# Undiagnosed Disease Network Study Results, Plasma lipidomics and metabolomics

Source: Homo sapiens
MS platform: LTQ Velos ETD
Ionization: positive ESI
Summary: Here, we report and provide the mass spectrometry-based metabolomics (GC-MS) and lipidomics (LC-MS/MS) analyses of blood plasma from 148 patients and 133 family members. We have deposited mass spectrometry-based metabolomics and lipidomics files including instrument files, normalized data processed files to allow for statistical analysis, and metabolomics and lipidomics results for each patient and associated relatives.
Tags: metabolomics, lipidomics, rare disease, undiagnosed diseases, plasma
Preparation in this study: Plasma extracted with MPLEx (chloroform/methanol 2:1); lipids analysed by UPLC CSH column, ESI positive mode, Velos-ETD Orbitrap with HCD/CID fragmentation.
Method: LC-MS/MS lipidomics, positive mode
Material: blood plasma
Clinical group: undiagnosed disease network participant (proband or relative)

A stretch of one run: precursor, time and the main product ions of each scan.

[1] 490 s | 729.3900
mz,intensity
532.3171,2
626.2614,3
666.3694,1
669.4124,9
670.3223,52
671.3004,100
690.9095,1
693.4495,2
711.4224,2

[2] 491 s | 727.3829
mz,intensity
151.1279,7
216.9236,8
248.9742,8
369.1826,34
468.3038,6
557.2109,13
567.7650,7
613.2671,55
659.0230,7
669.3321,100

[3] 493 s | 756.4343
mz,intensity
103.0641,5
313.1209,9
369.1828,49
399.7086,5
421.3085,5
440.9344,5
557.2027,20
613.2681,98
669.3315,100
696.2788,7

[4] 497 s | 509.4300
mz,intensity
104.1080,13
105.1070,8
154.1486,18
184.0758,19
356.3534,55
357.2849,4
449.1652,3
478.4782,16
491.3300,5
492.3075,100

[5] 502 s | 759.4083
mz,intensity
184.0741,2
189.0310,4
241.0625,10
245.0933,14
301.1554,3
345.1453,2
371.1966,4
401.2083,100
645.2995,2
701.3549,16

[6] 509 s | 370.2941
mz,intensity
81.0295,10
98.1208,11
123.0487,100
154.1017,44
199.0329,26
217.2399,10
243.2360,5
311.3572,6
339.3106,12
370.2896,90

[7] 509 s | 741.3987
mz,intensity
170.0557,21
219.1740,55
220.1773,29
303.1660,21
369.1812,29
521.3342,18
522.3356,55
599.2505,14
627.2829,64
683.3461,100

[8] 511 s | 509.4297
mz,intensity
104.0603,3
123.0379,3
154.0363,30
356.2047,100
357.2692,1
448.2036,6
451.1457,2
466.2080,3
478.3123,26
491.3674,7

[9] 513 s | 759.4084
mz,intensity
184.0738,10
241.0613,13
245.0939,17
283.2630,12
284.2655,4
371.1967,5
401.2082,100
415.4901,3
456.0531,3
701.3578,14

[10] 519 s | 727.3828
mz,intensity
527.4222,10
575.3499,10
639.3738,12
640.3267,19
667.3003,35
669.2274,100
691.3631,14
695.6448,15
709.7401,51
710.5433,12

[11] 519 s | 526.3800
mz,intensity
104.1067,6
105.1102,1
124.9995,2
184.0731,100
185.0766,40
186.0774,28
341.3226,2
470.1152,1
508.3660,5
526.3757,11

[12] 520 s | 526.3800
mz,intensity
124.9073,2
184.0536,100
185.0474,40
186.0182,28
327.2053,3
506.4099,3
507.4001,10
508.3709,92
509.4129,5
